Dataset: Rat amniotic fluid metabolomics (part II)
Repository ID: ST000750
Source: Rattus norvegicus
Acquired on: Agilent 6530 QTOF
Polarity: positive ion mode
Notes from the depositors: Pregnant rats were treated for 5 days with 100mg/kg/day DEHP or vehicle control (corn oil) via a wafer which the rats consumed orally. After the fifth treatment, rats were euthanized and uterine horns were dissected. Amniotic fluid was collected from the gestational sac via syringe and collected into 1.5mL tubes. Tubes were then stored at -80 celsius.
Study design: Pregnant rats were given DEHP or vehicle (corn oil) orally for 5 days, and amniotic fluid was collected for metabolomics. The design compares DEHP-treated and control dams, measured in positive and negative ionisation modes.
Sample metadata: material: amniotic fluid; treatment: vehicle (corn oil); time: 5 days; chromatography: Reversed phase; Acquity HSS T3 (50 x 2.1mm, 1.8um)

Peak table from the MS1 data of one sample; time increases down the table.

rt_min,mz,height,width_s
8.49,732.242,3.5e3,6
8.49,774.235,2.9e3,6
8.49,266.125,2.9e3,6
8.49,409.126,2.8e3,6
8.49,160.570,2.7e3,8
8.49,731.737,2.1e3,6
8.49,933.787,2.1e3,6
8.50,885.335,9.3e3,4
8.50,741.244,6.3e3,5
8.50,297.149,5.5e3,5
8.50,204.561,4.3e3,8
8.50,747.211,4.0e3,5
8.50,237.128,3.5e3,5
8.50,385.105,3.3e3,5
8.50,221.131,3.0e3,3
8.50,415.125,2.1e3,8
8.50,753.233,1.8e3,6
8.51,299.164,9.2e3,6
8.51,737.255,7.2e3,6
8.51,301.145,5.7e3,6
8.51,540.696,5.2e3,5
8.51,347.150,5.1e3,5
8.51,169.575,5.0e3,8
8.51,904.307,4.6e3,4
8.51,212.586,4.5e3,8
8.51,214.069,4.0e3,8
8.51,209.127,2.3e3,5
8.51,485.123,2.3e3,7
8.51,723.254,2.1e3,4
8.51,417.116,2.1e3,7
8.51,752.234,1.9e3,6
8.51,720.252,1.8e3,5
8.52,299.166,8.8e3,5
8.52,304.123,5.7e3,5
8.52,335.124,5.0e3,5
8.52,473.115,4.9e3,8
8.52,447.075,3.0e3,7
8.52,778.238,3.0e3,6
8.52,746.207,2.7e3,6
8.52,675.279,2.0e3,4
8.52,896.323,1.8e3,4
8.52,933.285,1.8e3,6
8.53,731.239,7.9e3,7
8.53,773.233,5.9e3,6
8.53,775.229,2.8e3,6
8.53,428.096,2.6e3,7
8.53,184.562,2.4e3,8
8.53,368.121,2.4e3,5
8.53,478.090,2.1e3,7
8.54,211.096,5.3e3,8
8.54,191.571,5.3e3,8
8.54,483.123,2.6e3,8
8.54,234.581,9.3e3,8
8.54,558.170,1.9e3,8
8.55,213.102,2.8e3,9
8.55,219.099,2.3e3,6
8.58,181.085,2.0e3,12
8.60,148.075,3.0e3,6
8.61,170.989,1.8e3,5
8.69,211.096,2.0e3,3
8.72,238.109,3.1e3,5
8.72,170.989,1.9e3,10
8.75,437.238,4.6e3,6
8.75,437.234,4.5e3,5
8.79,361.141,3.5e3,5
8.80,85.043,2.7e3,4
8.82,143.033,2.8e3,25
8.84,593.794,2.6e3,12
8.85,170.990,1.8e3,7
8.86,594.298,2.2e3,9
8.87,594.044,3.6e3,13
8.87,136.041,2.2e3,29
8.88,85.042,2.9e3,5
8.90,267.115,2.3e3,3
8.90,185.049,1.9e3,4
8.91,245.128,2.8e3,5
8.91,368.142,2.2e3,5
8.92,371.148,9.8e3,5
8.92,205.567,7.0e3,6
8.92,433.117,6.9e3,5
8.92,183.574,6.0e3,5
8.92,226.083,5.6e3,5
8.92,366.192,2.4e3,5
8.92,345.171,2.2e3,5
8.93,205.570,7.7e3,5
8.93,241.158,5.7e3,4
8.93,183.573,5.3e3,5
8.93,204.087,4.8e3,5
8.93,214.573,2.4e3,5
8.94,161.579,1.8e3,4
9.00,192.066,5.5e3,6
9.00,252.157,5.4e3,6
9.09,186.994,1.9e3,21
9.13,184.994,3.6e3,45
9.14,136.041,1.8e3,4
9.18,271.114,2.5e3,4
9.21,144.985,2.1e3,44
9.26,189.547,2.4e3,5
9.27,321.097,3.4e3,5
9.28,212.092,2.4e3,6
9.30,168.984,1.9e3,17
9.35,254.173,4.4e3,4
9.36,151.036,2.6e3,55
9.39,184.995,3.0e3,5
9.46,481.263,3.6e3,4
9.48,136.039,1.9e3,8
9.50,184.992,3.2e3,5
9.55,168.985,2.1e3,9
9.57,142.966,4.7e3,70
9.59,186.995,1.8e3,8
9.65,151.036,2.5e3,28
9.65,136.040,1.8e3,8
9.67,127.985,3.4e3,112
9.76,222.960,2.1e3,60
9.77,981.308,1.9e3,5
9.78,186.993,2.0e3,21
9.78,817.581,2.0e3,4
9.78,981.100,1.8e3,6
9.83,136.041,2.0e3,10
9.85,143.033,4.1e3,199
9.88,199.131,2.7e3,5
9.88,173.978,1.9e3,98
9.91,184.993,4.0e3,56
9.95,313.199,2.4e3,4
9.95,168.985,2.1e3,15
9.95,186.996,1.9e3,4
9.99,475.326,6.1e3,6
10.00,116.069,2.0e3,60
10.02,136.042,1.9e3,13
10.06,163.133,4.5e3,5
10.08,186.991,1.8e3,6
10.10,197.081,4.2e3,4
10.10,525.289,3.1e3,5
10.11,123.058,2.6e3,5
10.13,186.994,2.1e3,11
10.19,170.989,2.2e3,7
10.19,209.082,1.8e3,3
10.22,291.113,7.0e3,5
10.22,131.107,5.0e3,5
10.23,207.159,1.0e4,5
10.23,123.057,5.1e3,5
10.23,73.066,2.9e3,5
10.34,136.043,1.9e3,4
10.36,291.113,5.8e3,5
10.36,73.065,3.4e3,6
10.37,207.159,8.2e3,5
10.37,143.998,4.5e3,165
10.37,131.106,4.3e3,5
10.37,123.056,4.0e3,6
10.43,143.999,4.6e3,3
10.46,186.993,2.2e3,36
10.49,230.145,5.2e3,5
10.49,291.113,4.0e3,3
10.49,170.990,2.1e3,20
10.52,213.160,2.7e3,5
10.52,151.034,2.1e3,4
10.57,273.167,2.3e3,15
10.60,136.040,2.1e3,17
10.60,195.066,2.0e3,5
10.64,149.061,3.5e3,6
10.65,179.105,5.7e3,5
10.65,223.130,4.5e3,10
10.66,285.098,2.5e3,4
10.66,213.111,2.0e3,5
10.69,569.315,2.0e3,4
10.70,247.096,5.3e3,5
10.72,170.988,2.0e3,12
10.76,211.095,5.4e3,6
10.77,171.103,2.3e3,6
10.79,127.987,2.9e3,6
10.81,213.110,2.0e3,5
10.90,173.977,1.8e3,23
10.92,151.036,2.2e3,61
10.92,186.991,2.2e3,15
10.93,265.070,2.3e3,3
10.93,139.965,2.1e3,91
10.98,140.991,1.8e3,19
10.99,168.985,2.5e3,38
11.02,170.990,2.0e3,17
11.06,186.996,2.1e3,4
11.06,209.095,2.0e3,4
11.09,195.102,3.6e3,4
11.09,227.126,3.5e3,9
11.12,249.111,2.2e3,4
11.14,184.992,4.3e3,64
11.16,163.039,6.8e3,5
11.16,137.523,2.3e3,6
11.16,186.994,2.2e3,2
11.17,137.525,1.8e3,6
11.23,186.992,2.1e3,5
11.25,214.917,1.9e3,10
11.32,140.993,1.9e3,17
11.33,229.142,4.1e3,5
11.36,186.990,2.1e3,7
11.41,149.003,2.6e3,201
11.43,186.994,2.3e3,14
11.46,186.991,2.2e3,3
11.51,99.971,1.9e3,56
11.54,588.410,3.2e3,5
11.54,310.204,2.3e3,5
11.56,211.099,2.8e3,3
11.57,333.143,5.1e3,6
11.60,351.255,3.4e3,6
11.65,151.035,2.2e3,6
11.66,140.987,2.0e3,13
11.67,191.084,3.0e3,5
11.68,213.066,6.3e3,5
11.69,168.985,2.4e3,38
11.69,136.038,2.1e3,12
11.70,277.049,4.1e3,5
11.78,186.991,2.4e3,24
11.82,254.119,2.6e3,5
11.86,140.989,1.9e3,9
11.89,361.140,8.1e3,5
11.89,399.086,2.6e3,5
11.90,383.122,3.4e3,5
11.92,140.992,2.6e3,16
11.94,333.135,3.1e3,4
11.94,923.013,2.1e3,223
11.96,227.126,3.3e3,8
11.96,195.103,2.2e3,3
11.99,170.989,2.3e3,56
12.02,333.143,4.2e3,5
12.04,186.992,2.4e3,10
12.06,143.997,5.7e3,105
12.16,140.986,2.0e3,5
12.17,355.128,3.7e3,6
12.17,371.092,1.8e3,7
12.18,301.120,3.8e3,6
12.20,136.040,2.0e3,32
12.21,197.115,1.8e3,6
12.22,140.994,2.4e3,4
12.27,347.162,2.0e3,7
12.32,143.997,5.5e3,10
12.37,140.993,2.1e3,7
12.39,186.992,2.6e3,24
12.43,144.985,2.5e3,171
12.45,140.986,1.8e3,5
12.47,144.987,2.2e3,2
12.50,143.996,5.5e3,29
12.50,168.016,1.8e3,185
12.56,127.985,4.0e3,151
12.57,186.994,2.5e3,6
12.57,139.966,2.2e3,75
12.59,254.174,3.2e3,6
12.59,222.146,2.7e3,6
12.63,233.150,1.9e3,6
12.63,129.026,1.8e3,3
12.68,136.040,2.1e3,12
12.70,140.990,2.1e3,7
12.70,173.977,2.0e3,101
12.73,184.991,5.5e3,97
12.73,140.993,2.2e3,3
12.76,143.997,5.1e3,4
12.77,186.991,2.7e3,15
12.79,140.994,2.0e3,6
12.81,317.190,3.8e3,5
12.89,136.040,2.2e3,66
12.89,170.989,2.1e3,53
12.91,166.087,6.1e3,6
12.91,107.029,1.8e3,263
13.01,249.124,2.4e3,3
13.02,144.984,2.6e3,48
13.03,149.003,2.8e3,119
13.04,173.977,2.1e3,15
13.04,337.114,1.8e3,4
13.05,315.135,3.7e3,4
13.05,129.027,1.8e3,9
13.06,140.993,2.0e3,5
13.11,143.032,3.2e3,134
13.14,166.087,6.8e3,6
13.15,170.988,2.1e3,8
13.19,140.985,2.1e3,7
13.19,203.103,1.9e3,4
13.19,129.027,1.9e3,6
13.21,168.017,2.0e3,46
13.21,145.956,2.5e3,203
13.22,331.210,1.8e3,21
13.26,184.989,5.4e3,6
13.31,170.992,1.9e3,5
13.35,333.133,5.9e3,5
13.36,293.146,3.2e3,5
13.37,140.962,1.8e3,12
13.37,173.975,1.8e3,11
13.43,140.994,2.1e3,10
13.44,315.135,4.2e3,6
13.44,337.114,2.0e3,6
13.51,145.958,2.2e3,4
13.53,347.162,6.8e3,5
13.53,236.073,4.9e3,5
13.53,214.090,1.9e3,5
13.57,142.967,6.3e3,589
13.57,144.984,2.6e3,25
13.57,140.989,2.4e3,4
13.61,140.994,2.3e3,4
13.62,214.918,1.9e3,39
13.64,170.990,2.0e3,30
13.66,139.967,2.8e3,98
13.72,186.991,2.9e3,69
13.74,185.117,4.7e3,5
13.77,156.993,1.8e3,9
13.80,129.027,1.9e3,8
13.83,140.068,2.4e3,347
13.84,140.991,2.3e3,8
13.86,140.987,2.4e3,13
13.86,214.918,1.9e3,11
13.88,173.977,2.1e3,62
13.90,375.237,2.6e3,20
13.91,261.115,2.2e3,5
13.92,261.112,2.5e3,6
13.92,139.969,1.9e3,4
13.97,347.161,5.7e3,5
14.01,140.990,2.6e3,3
14.01,149.004,2.2e3,23
14.01,337.114,1.9e3,4
14.04,315.134,3.7e3,6
14.05,139.969,2.1e3,3
14.07,186.991,2.8e3,9
14.07,173.975,2.1e3,10
14.07,129.029,2.0e3,6
14.09,170.990,2.5e3,35
14.13,144.984,2.6e3,67
14.16,187.133,2.9e3,7
14.17,155.107,3.5e3,7
14.22,136.040,2.1e3,27
14.22,345.207,4.8e3,5
14.23,367.189,2.0e3,5
14.24,129.025,2.0e3,10
14.25,140.990,2.3e3,7
14.25,170.987,1.9e3,6
14.27,156.992,1.9e3,19
14.34,156.990,1.8e3,11
14.40,186.990,3.1e3,42
14.40,136.039,2.3e3,12
14.41,213.146,7.2e3,5
14.42,419.263,1.9e3,17
14.42,139.966,2.7e3,35
14.47,315.133,2.4e3,5
14.49,154.089,2.1e3,4
14.50,298.133,2.1e3,6
14.51,254.173,2.8e3,7
14.52,173.977,2.0e3,16
14.53,277.145,8.5e3,5
14.53,208.077,5.8e3,5
14.53,461.150,5.8e3,5
14.53,209.118,5.7e3,4
14.53,377.198,4.2e3,5
14.54,178.563,2.8e3,5
14.54,140.990,2.7e3,6
14.57,182.985,9.1e3,769
14.62,227.164,2.3e3,5
14.62,136.041,1.9e3,5
14.63,191.166,4.3e3,4
14.63,275.118,2.6e3,7
14.64,191.164,4.9e3,8
14.65,59.050,3.7e3,6
14.65,115.112,2.9e3,7
14.66,155.029,1.8e3,66
14.67,170.991,1.9e3,5
14.67,129.028,2.0e3,15
14.70,170.988,2.1e3,21
14.71,143.034,2.4e3,6
14.72,151.036,2.6e3,228
14.77,140.964,2.0e3,6
14.78,309.125,2.1e3,5
14.78,136.039,1.9e3,5
14.80,173.975,2.2e3,8
14.82,118.086,2.2e3,159
14.86,140.993,2.8e3,6
14.88,324.227,5.6e3,6
14.89,277.143,4.0e3,12
14.89,136.041,1.9e3,7
14.90,140.962,1.9e3,5
14.95,265.142,2.5e3,5
14.97,149.005,2.4e3,45
14.97,97.970,5.7e3,499
14.98,222.960,2.7e3,375
15.01,177.057,2.9e3,6
15.02,140.991,2.6e3,17
15.03,136.039,1.9e3,3
15.06,347.186,2.9e3,5
15.06,170.988,2.1e3,3
15.07,151.037,2.3e3,13
15.09,151.557,3.6e3,6
15.10,307.087,3.9e3,6
15.10,205.017,3.0e3,7
15.10,57.070,2.7e3,7
15.10,261.086,2.3e3,5
15.10,173.975,2.0e3,8
15.11,302.107,3.2e3,6
15.12,140.995,2.6e3,6
15.12,140.962,1.8e3,6
15.12,214.918,2.0e3,80
15.14,151.035,2.2e3,6
15.17,173.977,2.4e3,70
15.20,151.037,2.3e3,13
15.21,139.967,2.5e3,42
15.21,279.194,2.2e3,5
15.24,129.027,2.5e3,32
15.24,307.093,2.1e3,7
